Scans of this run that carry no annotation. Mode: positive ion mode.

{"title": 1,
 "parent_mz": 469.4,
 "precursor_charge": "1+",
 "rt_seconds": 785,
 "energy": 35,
 "mzs": [460.5, 452.1, 451.2, 428.0, 422.4, 415.5, 394.3, 335.0, 331.1, 313.3, 307.2, 276.0, 192.2, 156.0],
 "intensities": [66, 34, 100, 61, 26, 14, 21, 13, 10, 12, 81, 11, 16, 9]}

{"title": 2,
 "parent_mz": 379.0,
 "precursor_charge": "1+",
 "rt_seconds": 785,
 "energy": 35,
 "mzs": [311.0, 309.9],
 "intensities": [100, 30]}

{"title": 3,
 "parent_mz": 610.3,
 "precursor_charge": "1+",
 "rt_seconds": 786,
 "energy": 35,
 "mzs": [592.3, 578.3, 577.2, 449.2, 448.2, 437.3, 436.1, 398.2, 397.2, 368.2, 366.3, 365.2, 236.2, 195.1],
 "intensities": [3, 10, 21, 25, 91, 4, 17, 27, 100, 12, 4, 11, 6, 17]}

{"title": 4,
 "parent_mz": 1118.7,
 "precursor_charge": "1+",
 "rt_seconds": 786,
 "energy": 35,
 "mzs": [1091.7, 682.4],
 "intensities": [95, 100]}

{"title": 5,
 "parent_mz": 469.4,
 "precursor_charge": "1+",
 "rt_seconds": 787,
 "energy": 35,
 "mzs": [451.1, 446.4, 440.8, 439.3, 434.8, 428.0, 412.5, 410.1, 405.5, 382.7, 380.4, 327.9, 237.3, 169.2],
 "intensities": [87, 55, 52, 29, 26, 100, 23, 18, 25, 36, 22, 15, 17, 21]}

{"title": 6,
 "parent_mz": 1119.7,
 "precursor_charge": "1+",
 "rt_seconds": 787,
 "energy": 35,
 "mzs": [1075.7, 1000.4, 909.5, 602.7],
 "intensities": [77, 100, 23, 94]}

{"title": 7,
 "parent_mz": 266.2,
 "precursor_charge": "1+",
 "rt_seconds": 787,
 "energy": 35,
 "mzs": [257.4, 251.1, 250.3, 249.1, 248.0, 239.1, 238.0, 222.9, 222.0, 202.0, 192.1, 167.1, 166.0, 161.0],
 "intensities": [8, 26, 12, 48, 21, 8, 100, 10, 8, 91, 11, 8, 23, 11]}

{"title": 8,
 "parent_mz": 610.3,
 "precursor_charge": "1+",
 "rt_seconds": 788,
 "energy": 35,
 "mzs": [592.2, 578.3, 577.3, 449.2, 448.2, 436.3, 434.2, 398.2, 397.2, 368.2, 366.2, 365.2, 236.2, 195.1],
 "intensities": [3, 9, 23, 25, 96, 12, 3, 27, 100, 10, 5, 11, 6, 14]}

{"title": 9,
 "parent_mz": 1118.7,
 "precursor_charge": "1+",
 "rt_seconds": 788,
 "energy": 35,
 "mzs": [998.4, 609.2, 486.4],
 "intensities": [23, 100, 74]}

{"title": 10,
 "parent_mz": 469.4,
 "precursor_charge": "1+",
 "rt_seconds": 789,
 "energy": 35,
 "mzs": [452.2, 451.1, 432.7, 427.8, 414.0, 413.0, 403.9, 353.3, 323.2, 316.2, 313.3, 307.2, 256.2, 226.8],
 "intensities": [74, 69, 23, 100, 25, 40, 50, 45, 40, 26, 27, 64, 22, 24]}

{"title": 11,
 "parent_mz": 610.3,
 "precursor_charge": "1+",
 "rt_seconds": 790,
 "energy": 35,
 "mzs": [592.3, 578.3, 577.3, 449.3, 448.2, 437.3, 436.1, 398.3, 397.2, 368.3, 366.2, 365.2, 236.2, 195.1],
 "intensities": [4, 9, 23, 21, 91, 3, 13, 24, 100, 11, 3, 12, 7, 14]}

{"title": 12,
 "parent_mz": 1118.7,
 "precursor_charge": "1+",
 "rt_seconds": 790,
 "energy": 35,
 "mzs": [887.8],
 "intensities": [100]}

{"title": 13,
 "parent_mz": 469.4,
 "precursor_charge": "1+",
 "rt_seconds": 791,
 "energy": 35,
 "mzs": [460.7, 452.0, 450.9, 427.8, 424.2, 413.4, 402.1, 346.2, 336.4, 327.0, 307.9, 307.1, 249.3, 239.2],
 "intensities": [21, 19, 100, 67, 13, 17, 15, 12, 14, 11, 22, 33, 36, 18]}

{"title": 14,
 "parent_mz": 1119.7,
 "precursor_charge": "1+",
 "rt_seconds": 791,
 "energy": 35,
 "mzs": [905.4, 835.3],
 "intensities": [37, 100]}

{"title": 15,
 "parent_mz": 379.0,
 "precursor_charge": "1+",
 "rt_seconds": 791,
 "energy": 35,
 "mzs": [311.0, 310.0],
 "intensities": [100, 37]}

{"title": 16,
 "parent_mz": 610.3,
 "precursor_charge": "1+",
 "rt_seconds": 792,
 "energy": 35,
 "mzs": [592.3, 578.4, 577.3, 449.3, 448.2, 437.3, 436.2, 398.2, 397.2, 368.2, 366.3, 365.2, 236.2, 195.1],
 "intensities": [4, 11, 20, 26, 100, 4, 12, 29, 89, 9, 5, 12, 7, 14]}

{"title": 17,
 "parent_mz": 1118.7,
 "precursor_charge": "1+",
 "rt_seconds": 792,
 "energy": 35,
 "mzs": [1100.6, 1091.8, 654.6],
 "intensities": [15, 100, 37]}

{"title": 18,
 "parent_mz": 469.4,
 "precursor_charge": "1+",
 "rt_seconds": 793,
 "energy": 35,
 "mzs": [459.6, 451.1, 433.0, 427.8, 412.7, 405.1, 370.9, 364.3, 338.3, 304.1, 270.2, 215.1, 213.1, 162.1],
 "intensities": [25, 100, 50, 25, 27, 15, 14, 25, 27, 11, 15, 19, 11, 15]}

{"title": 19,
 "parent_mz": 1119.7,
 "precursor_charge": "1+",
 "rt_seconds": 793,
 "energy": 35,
 "mzs": [1066.1, 987.8, 890.1, 777.1, 745.5, 445.8],
 "intensities": [37, 100, 32, 68, 35, 45]}

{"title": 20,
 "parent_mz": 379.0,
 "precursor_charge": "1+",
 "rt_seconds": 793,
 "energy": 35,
 "mzs": [311.0, 310.2],
 "intensities": [100, 43]}

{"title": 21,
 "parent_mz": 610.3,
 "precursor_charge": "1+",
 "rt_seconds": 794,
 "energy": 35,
 "mzs": [592.3, 578.2, 577.2, 449.2, 448.3, 437.2, 436.1, 398.2, 397.2, 368.1, 366.2, 365.2, 236.2, 195.1],
 "intensities": [3, 9, 22, 24, 100, 4, 14, 25, 100, 12, 4, 13, 7, 15]}

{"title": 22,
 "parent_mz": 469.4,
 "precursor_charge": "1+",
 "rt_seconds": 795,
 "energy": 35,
 "mzs": [469.7, 460.3, 451.3, 433.1, 427.7, 423.5, 407.1, 394.3, 390.3, 365.8, 364.1, 345.6, 293.2, 188.3],
 "intensities": [17, 15, 100, 12, 15, 12, 20, 17, 13, 18, 25, 20, 13, 20]}

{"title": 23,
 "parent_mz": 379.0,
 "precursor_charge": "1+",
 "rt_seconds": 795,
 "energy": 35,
 "mzs": [311.0, 310.0],
 "intensities": [100, 32]}

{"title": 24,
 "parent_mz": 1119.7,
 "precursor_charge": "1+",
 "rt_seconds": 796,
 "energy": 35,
 "mzs": [1092.7, 962.8, 923.7, 829.8, 758.6, 448.7],
 "intensities": [11, 20, 28, 100, 31, 82]}

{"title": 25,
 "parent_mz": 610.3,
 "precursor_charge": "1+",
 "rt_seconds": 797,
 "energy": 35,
 "mzs": [592.3, 578.3, 577.2, 449.2, 448.2, 437.1, 436.1, 398.2, 397.2, 368.2, 366.3, 365.2, 236.2, 195.1],
 "intensities": [3, 10, 24, 24, 95, 4, 13, 26, 100, 10, 6, 12, 8, 16]}

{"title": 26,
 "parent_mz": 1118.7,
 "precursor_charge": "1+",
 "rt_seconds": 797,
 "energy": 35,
 "mzs": [1023.6],
 "intensities": [100]}

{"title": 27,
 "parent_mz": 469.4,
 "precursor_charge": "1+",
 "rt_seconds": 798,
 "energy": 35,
 "mzs": [451.1, 441.5, 440.7, 433.5, 412.5, 409.3, 403.3, 397.0, 307.9, 307.2, 249.2, 227.2, 213.2, 192.1],
 "intensities": [72, 26, 28, 27, 100, 46, 54, 21, 22, 32, 25, 23, 36, 24]}

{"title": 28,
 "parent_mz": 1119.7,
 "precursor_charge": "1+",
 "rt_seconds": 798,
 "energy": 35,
 "mzs": [1101.6, 1081.3, 1075.4, 1073.9, 732.4, 644.6],
 "intensities": [86, 83, 100, 55, 14, 53]}

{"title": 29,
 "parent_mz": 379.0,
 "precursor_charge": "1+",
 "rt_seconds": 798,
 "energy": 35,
 "mzs": [311.0, 310.0],
 "intensities": [100, 30]}

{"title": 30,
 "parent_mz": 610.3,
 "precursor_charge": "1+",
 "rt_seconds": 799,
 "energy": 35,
 "mzs": [592.2, 578.3, 577.3, 449.2, 448.2, 437.2, 436.1, 398.2, 397.2, 368.1, 366.2, 365.2, 236.2, 195.1],
 "intensities": [4, 9, 23, 25, 100, 3, 13, 30, 98, 12, 5, 12, 8, 16]}

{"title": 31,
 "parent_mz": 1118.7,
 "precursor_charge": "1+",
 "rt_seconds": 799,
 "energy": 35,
 "mzs": [982.5, 667.3],
 "intensities": [80, 100]}

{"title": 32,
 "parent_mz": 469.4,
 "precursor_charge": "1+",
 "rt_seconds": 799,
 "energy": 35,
 "mzs": [460.5, 451.1, 412.4, 409.3, 402.2, 380.0, 370.1, 369.4, 360.8, 308.2, 307.1, 246.1, 235.0, 229.9],
 "intensities": [22, 85, 100, 15, 30, 19, 32, 47, 18, 17, 32, 16, 15, 17]}

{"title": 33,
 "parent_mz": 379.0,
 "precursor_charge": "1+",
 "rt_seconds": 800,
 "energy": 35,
 "mzs": [311.0, 310.0],
 "intensities": [100, 33]}

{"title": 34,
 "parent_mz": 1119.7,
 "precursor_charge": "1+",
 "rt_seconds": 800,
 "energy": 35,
 "mzs": [1075.8, 1006.7, 576.1],
 "intensities": [52, 34, 100]}

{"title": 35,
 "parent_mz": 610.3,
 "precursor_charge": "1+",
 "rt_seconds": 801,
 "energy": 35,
 "mzs": [592.3, 578.3, 577.2, 449.2, 448.2, 436.1, 398.2, 397.2, 368.2, 366.2, 365.2, 236.3, 224.3, 195.1],
 "intensities": [4, 10, 24, 26, 98, 16, 28, 100, 10, 5, 12, 8, 4, 14]}

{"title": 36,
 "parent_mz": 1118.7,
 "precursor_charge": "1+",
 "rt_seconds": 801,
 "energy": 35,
 "mzs": [1091.5, 828.8],
 "intensities": [19, 100]}

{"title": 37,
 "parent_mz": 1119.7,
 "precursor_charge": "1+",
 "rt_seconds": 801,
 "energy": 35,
 "mzs": [1013.7, 997.0],
 "intensities": [52, 100]}

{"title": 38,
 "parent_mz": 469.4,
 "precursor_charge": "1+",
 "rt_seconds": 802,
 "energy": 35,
 "mzs": [460.9, 460.0, 451.3, 427.2, 412.8, 412.1, 403.5, 397.1, 377.2, 367.6, 340.1, 337.8, 308.0, 153.3],
 "intensities": [26, 30, 100, 17, 40, 95, 42, 19, 15, 23, 15, 18, 32, 14]}

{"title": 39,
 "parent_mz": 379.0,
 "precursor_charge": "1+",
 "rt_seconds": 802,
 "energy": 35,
 "mzs": [310.9, 310.0],
 "intensities": [100, 30]}

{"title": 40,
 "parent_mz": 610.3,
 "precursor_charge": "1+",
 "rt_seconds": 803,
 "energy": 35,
 "mzs": [592.2, 578.3, 577.3, 449.2, 448.2, 437.2, 436.1, 398.3, 397.2, 368.2, 366.2, 365.3, 236.3, 195.1],
 "intensities": [5, 11, 22, 29, 96, 4, 15, 31, 100, 11, 5, 12, 7, 15]}

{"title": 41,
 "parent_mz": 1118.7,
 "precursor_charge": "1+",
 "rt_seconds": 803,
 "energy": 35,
 "mzs": [829.1],
 "intensities": [100]}

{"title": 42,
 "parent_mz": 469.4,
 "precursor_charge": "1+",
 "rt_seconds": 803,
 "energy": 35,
 "mzs": [461.6, 460.2, 459.5, 451.2, 449.4, 423.0, 412.4, 377.2, 376.3, 371.5, 353.9, 308.3, 307.2, 272.9],
 "intensities": [42, 41, 79, 38, 47, 76, 76, 29, 31, 55, 74, 100, 28, 44]}

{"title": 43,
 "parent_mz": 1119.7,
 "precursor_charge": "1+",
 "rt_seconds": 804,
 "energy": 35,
 "mzs": [1101.3, 1089.5, 1055.5, 514.3],
 "intensities": [44, 94, 66, 100]}

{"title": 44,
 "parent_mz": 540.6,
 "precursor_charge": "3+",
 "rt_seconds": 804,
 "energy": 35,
 "mzs": [736.9, 736.3, 728.0, 525.8, 523.3, 522.5, 491.2, 484.0, 482.0, 412.0, 408.2, 396.4, 336.3, 209.2],
 "intensities": [100, 86, 14, 12, 9, 7, 36, 9, 7, 8, 16, 8, 11, 8]}

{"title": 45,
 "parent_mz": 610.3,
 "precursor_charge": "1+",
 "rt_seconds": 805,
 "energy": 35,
 "mzs": [592.2, 578.3, 577.3, 449.2, 448.2, 437.2, 436.1, 398.3, 397.2, 368.2, 366.2, 365.3, 236.2, 195.1],
 "intensities": [3, 8, 23, 28, 98, 3, 14, 25, 100, 14, 4, 11, 7, 14]}

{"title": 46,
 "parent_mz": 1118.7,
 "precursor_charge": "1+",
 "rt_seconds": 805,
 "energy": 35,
 "mzs": [1062.8, 820.5],
 "intensities": [100, 53]}

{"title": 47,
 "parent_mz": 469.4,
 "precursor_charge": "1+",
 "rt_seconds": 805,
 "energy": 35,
 "mzs": [459.9, 451.2, 412.4, 394.1, 378.8, 377.2, 369.4, 321.2, 320.5, 317.4, 308.2, 307.3, 279.4, 217.2],
 "intensities": [27, 100, 70, 43, 54, 35, 28, 21, 26, 40, 52, 32, 24, 43]}

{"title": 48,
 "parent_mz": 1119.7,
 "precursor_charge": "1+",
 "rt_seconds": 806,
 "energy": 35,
 "mzs": [1008.7],
 "intensities": [100]}

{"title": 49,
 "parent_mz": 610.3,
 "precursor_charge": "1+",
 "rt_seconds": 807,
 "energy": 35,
 "mzs": [592.3, 578.3, 577.2, 449.2, 448.2, 437.2, 436.1, 398.3, 397.3, 368.2, 366.2, 365.2, 236.2, 195.1],
 "intensities": [4, 16, 19, 41, 94, 4, 14, 44, 100, 12, 5, 11, 9, 16]}

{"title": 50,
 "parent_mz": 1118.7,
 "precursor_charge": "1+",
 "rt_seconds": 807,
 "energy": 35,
 "mzs": [888.1],
 "intensities": [100]}

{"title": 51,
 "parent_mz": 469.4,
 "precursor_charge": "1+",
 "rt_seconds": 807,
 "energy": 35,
 "mzs": [459.9, 452.4, 441.0, 428.7, 424.8, 412.8, 406.3, 394.2, 373.0, 353.9, 335.9, 308.2, 273.0, 178.3],
 "intensities": [65, 56, 66, 93, 36, 100, 46, 89, 92, 56, 45, 32, 33, 45]}

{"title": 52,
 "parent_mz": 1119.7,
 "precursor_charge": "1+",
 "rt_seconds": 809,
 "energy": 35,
 "mzs": [515.5],
 "intensities": [100]}

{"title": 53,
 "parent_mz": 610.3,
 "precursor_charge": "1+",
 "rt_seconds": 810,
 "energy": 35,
 "mzs": [592.3, 578.4, 577.3, 449.3, 448.2, 437.1, 436.1, 398.3, 397.2, 368.2, 366.2, 365.2, 236.2, 195.1],
 "intensities": [4, 12, 22, 34, 100, 4, 14, 41, 96, 12, 5, 12, 9, 14]}

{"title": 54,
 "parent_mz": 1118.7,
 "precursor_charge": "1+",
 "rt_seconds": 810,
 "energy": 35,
 "mzs": [876.7, 630.6, 575.4],
 "intensities": [43, 100, 46]}

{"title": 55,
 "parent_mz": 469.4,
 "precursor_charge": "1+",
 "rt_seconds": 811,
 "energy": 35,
 "mzs": [452.4, 451.1, 436.8, 423.2, 412.1, 391.1, 364.3, 362.5, 340.4, 338.2, 319.1, 308.1, 261.3, 195.3],
 "intensities": [24, 100, 34, 48, 17, 33, 22, 59, 30, 27, 35, 79, 32, 22]}

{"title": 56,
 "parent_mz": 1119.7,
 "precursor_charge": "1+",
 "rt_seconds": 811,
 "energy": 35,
 "mzs": [1103.3, 987.1, 790.1],
 "intensities": [44, 100, 35]}

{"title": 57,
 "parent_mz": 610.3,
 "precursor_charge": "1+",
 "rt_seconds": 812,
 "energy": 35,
 "mzs": [592.2, 578.4, 577.3, 449.3, 448.2, 437.2, 436.0, 398.3, 397.3, 368.2, 366.3, 365.2, 236.1, 195.1],
 "intensities": [4, 13, 23, 37, 98, 7, 14, 39, 100, 14, 5, 15, 7, 19]}

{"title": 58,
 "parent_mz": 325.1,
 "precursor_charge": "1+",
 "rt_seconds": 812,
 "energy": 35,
 "mzs": [307.7, 306.4, 269.3, 268.2, 212.2, 146.1],
 "intensities": [98, 5, 34, 81, 4, 100]}

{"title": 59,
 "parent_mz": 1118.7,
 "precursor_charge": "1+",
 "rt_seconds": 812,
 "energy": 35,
 "mzs": [811.6],
 "intensities": [100]}

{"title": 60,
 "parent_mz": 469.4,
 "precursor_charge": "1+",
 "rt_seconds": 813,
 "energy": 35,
 "mzs": [452.4, 451.1, 434.2, 433.4, 423.9, 412.3, 378.6, 369.3, 365.9, 363.2, 353.1, 335.9, 317.1, 308.1],
 "intensities": [29, 61, 24, 48, 38, 52, 33, 27, 22, 21, 18, 20, 21, 100]}

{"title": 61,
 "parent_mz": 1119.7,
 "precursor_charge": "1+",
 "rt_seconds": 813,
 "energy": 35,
 "mzs": [1094.2, 1075.5, 733.5],
 "intensities": [16, 32, 100]}

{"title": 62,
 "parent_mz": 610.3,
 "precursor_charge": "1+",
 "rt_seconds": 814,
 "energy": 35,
 "mzs": [592.3, 578.3, 577.2, 449.3, 448.2, 437.3, 436.2, 398.3, 397.2, 368.3, 366.2, 365.2, 236.2, 195.1],
 "intensities": [3, 9, 24, 24, 100, 3, 15, 27, 98, 9, 5, 11, 8, 15]}

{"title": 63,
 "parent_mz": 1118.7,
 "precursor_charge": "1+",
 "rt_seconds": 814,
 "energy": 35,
 "mzs": [666.5],
 "intensities": [100]}

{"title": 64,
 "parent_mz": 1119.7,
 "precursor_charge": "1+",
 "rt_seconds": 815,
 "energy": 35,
 "mzs": [1092.8, 1077.5, 738.5, 472.1],
 "intensities": [9, 100, 7, 14]}

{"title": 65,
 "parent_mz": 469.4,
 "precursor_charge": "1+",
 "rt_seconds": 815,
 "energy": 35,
 "mzs": [451.0, 424.2, 412.3, 379.3, 373.1, 372.3, 367.1, 352.9, 347.9, 326.0, 317.3, 307.9, 265.2, 255.5],
 "intensities": [45, 38, 32, 18, 41, 26, 31, 32, 18, 18, 21, 100, 30, 42]}

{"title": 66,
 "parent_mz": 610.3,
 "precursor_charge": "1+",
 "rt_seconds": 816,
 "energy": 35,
 "mzs": [592.3, 578.3, 577.3, 449.2, 448.2, 437.3, 436.2, 398.4, 397.3, 368.2, 366.2, 365.2, 236.1, 195.1],
 "intensities": [4, 13, 21, 34, 100, 5, 11, 40, 97, 11, 7, 11, 7, 15]}

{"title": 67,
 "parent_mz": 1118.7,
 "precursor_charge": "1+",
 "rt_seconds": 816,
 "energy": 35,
 "mzs": [1100.9, 609.9],
 "intensities": [100, 97]}

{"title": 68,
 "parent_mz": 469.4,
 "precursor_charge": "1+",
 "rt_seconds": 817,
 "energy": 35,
 "mzs": [460.2, 452.1, 451.1, 423.4, 412.3, 363.8, 350.9, 340.1, 328.8, 308.2, 307.0, 291.0, 279.1, 250.9],
 "intensities": [15, 43, 57, 16, 47, 14, 17, 23, 15, 100, 84, 23, 22, 32]}

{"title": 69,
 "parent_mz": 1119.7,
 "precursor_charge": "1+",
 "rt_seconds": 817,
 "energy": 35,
 "mzs": [1092.3, 799.5, 388.2],
 "intensities": [84, 100, 54]}

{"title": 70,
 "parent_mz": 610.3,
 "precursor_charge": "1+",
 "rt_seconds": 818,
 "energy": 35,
 "mzs": [592.3, 578.4, 577.3, 449.3, 448.2, 437.3, 436.2, 398.3, 397.3, 368.2, 366.2, 365.3, 236.2, 195.1],
 "intensities": [3, 10, 24, 25, 97, 3, 13, 26, 100, 11, 4, 11, 7, 14]}

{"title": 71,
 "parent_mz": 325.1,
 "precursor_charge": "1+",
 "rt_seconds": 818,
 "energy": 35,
 "mzs": [307.8, 269.2, 268.2, 212.2, 146.2],
 "intensities": [38, 36, 100, 4, 40]}

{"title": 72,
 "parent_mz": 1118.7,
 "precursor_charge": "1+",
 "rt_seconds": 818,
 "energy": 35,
 "mzs": [666.5, 506.0],
 "intensities": [38, 100]}

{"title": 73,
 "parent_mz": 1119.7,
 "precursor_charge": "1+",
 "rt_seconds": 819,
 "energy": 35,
 "mzs": [1087.2, 1073.4, 1020.8, 833.4, 821.9],
 "intensities": [100, 22, 54, 35, 45]}

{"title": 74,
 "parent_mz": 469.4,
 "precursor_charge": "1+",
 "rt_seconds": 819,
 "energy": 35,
 "mzs": [455.2, 452.2, 450.9, 415.6, 410.5, 406.0, 367.0, 340.1, 339.2, 308.5, 306.8, 304.1, 221.2, 178.7],
 "intensities": [16, 24, 100, 27, 25, 11, 17, 29, 15, 19, 48, 49, 16, 11]}

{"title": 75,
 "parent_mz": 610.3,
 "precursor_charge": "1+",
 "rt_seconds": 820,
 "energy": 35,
 "mzs": [578.3, 577.3, 449.3, 448.2, 436.2, 434.2, 398.2, 397.2, 368.2, 366.3, 365.3, 236.3, 224.2, 195.1],
 "intensities": [9, 25, 21, 89, 13, 3, 24, 100, 10, 4, 12, 7, 3, 13]}

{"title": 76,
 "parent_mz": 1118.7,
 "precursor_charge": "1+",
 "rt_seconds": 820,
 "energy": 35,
 "mzs": [908.5, 894.6, 876.6, 812.0, 667.3, 405.4],
 "intensities": [100, 34, 40, 33, 31, 63]}

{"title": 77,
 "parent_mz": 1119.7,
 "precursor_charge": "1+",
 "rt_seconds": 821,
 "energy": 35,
 "mzs": [1074.8],
 "intensities": [100]}

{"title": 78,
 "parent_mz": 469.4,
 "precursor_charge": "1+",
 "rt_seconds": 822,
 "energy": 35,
 "mzs": [450.9, 446.0, 444.7, 425.4, 423.0, 407.3, 390.8, 355.9, 312.2, 302.4, 290.3, 273.2, 261.2, 255.2],
 "intensities": [100, 11, 72, 15, 10, 22, 13, 30, 25, 12, 14, 15, 14, 25]}

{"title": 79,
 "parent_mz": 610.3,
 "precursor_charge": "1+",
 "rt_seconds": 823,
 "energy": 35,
 "mzs": [592.2, 578.3, 577.3, 449.2, 448.2, 437.3, 436.1, 398.3, 397.2, 368.1, 366.2, 365.2, 236.2, 195.1],
 "intensities": [4, 8, 23, 28, 98, 3, 13, 28, 100, 13, 4, 12, 8, 15]}

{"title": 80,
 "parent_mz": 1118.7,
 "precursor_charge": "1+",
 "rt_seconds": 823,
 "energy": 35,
 "mzs": [1020.3, 986.1, 776.1, 668.4],
 "intensities": [100, 78, 51, 16]}

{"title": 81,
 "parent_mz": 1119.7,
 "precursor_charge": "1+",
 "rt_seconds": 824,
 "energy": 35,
 "mzs": [891.2, 834.3, 654.4, 459.3],
 "intensities": [54, 100, 26, 48]}

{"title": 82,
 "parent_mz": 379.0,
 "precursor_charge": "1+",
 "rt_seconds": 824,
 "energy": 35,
 "mzs": [311.0, 310.1],
 "intensities": [100, 42]}

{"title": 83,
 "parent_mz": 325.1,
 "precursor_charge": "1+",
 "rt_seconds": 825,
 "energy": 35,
 "mzs": [307.8, 306.9, 269.2, 268.2, 146.1],
 "intensities": [86, 12, 7, 14, 100]}

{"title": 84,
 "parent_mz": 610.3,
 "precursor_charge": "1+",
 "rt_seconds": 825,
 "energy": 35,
 "mzs": [578.3, 577.3, 449.3, 448.2, 437.2, 436.1, 413.2, 398.2, 397.2, 368.2, 366.2, 365.2, 236.2, 195.1],
 "intensities": [9, 23, 26, 100, 4, 14, 3, 26, 93, 12, 4, 11, 7, 14]}

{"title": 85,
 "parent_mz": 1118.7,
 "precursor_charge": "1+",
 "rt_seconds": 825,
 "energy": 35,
 "mzs": [901.5, 667.2, 607.5],
 "intensities": [100, 46, 27]}

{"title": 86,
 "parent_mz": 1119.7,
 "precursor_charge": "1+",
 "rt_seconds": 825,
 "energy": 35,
 "mzs": [1083.5, 1076.6, 899.5, 819.2],
 "intensities": [78, 41, 100, 55]}

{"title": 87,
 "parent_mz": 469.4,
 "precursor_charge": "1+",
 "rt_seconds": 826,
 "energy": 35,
 "mzs": [452.3, 451.2, 450.4, 441.2, 425.2, 423.2, 379.1, 368.4, 350.5, 336.8, 324.9, 307.1, 289.1, 251.0],
 "intensities": [52, 45, 85, 38, 47, 100, 44, 44, 43, 40, 31, 63, 34, 52]}

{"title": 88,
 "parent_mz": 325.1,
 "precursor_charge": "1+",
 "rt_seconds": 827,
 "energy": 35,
 "mzs": [307.9, 306.9, 269.2, 268.1, 146.1],
 "intensities": [85, 15, 5, 14, 100]}

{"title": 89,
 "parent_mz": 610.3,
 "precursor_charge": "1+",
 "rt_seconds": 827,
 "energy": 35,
 "mzs": [592.2, 578.4, 577.3, 449.2, 448.2, 437.3, 436.1, 398.2, 397.2, 368.1, 366.3, 365.2, 236.2, 195.1],
 "intensities": [4, 11, 23, 29, 100, 4, 15, 33, 98, 10, 5, 11, 8, 14]}

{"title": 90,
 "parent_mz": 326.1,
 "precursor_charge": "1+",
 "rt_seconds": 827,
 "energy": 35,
 "mzs": [317.1, 309.0, 308.1, 296.1, 287.1, 285.1, 282.1, 270.3, 269.2, 268.2, 233.1, 232.2, 147.2, 146.2],
 "intensities": [2, 36, 20, 2, 4, 3, 38, 32, 100, 23, 4, 4, 17, 18]}

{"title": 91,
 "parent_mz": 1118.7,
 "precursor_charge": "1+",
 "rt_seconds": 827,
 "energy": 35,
 "mzs": [1100.6, 1090.3, 1049.4, 682.6, 667.5, 613.0, 595.2, 490.1],
 "intensities": [100, 81, 29, 31, 77, 83, 61, 46]}
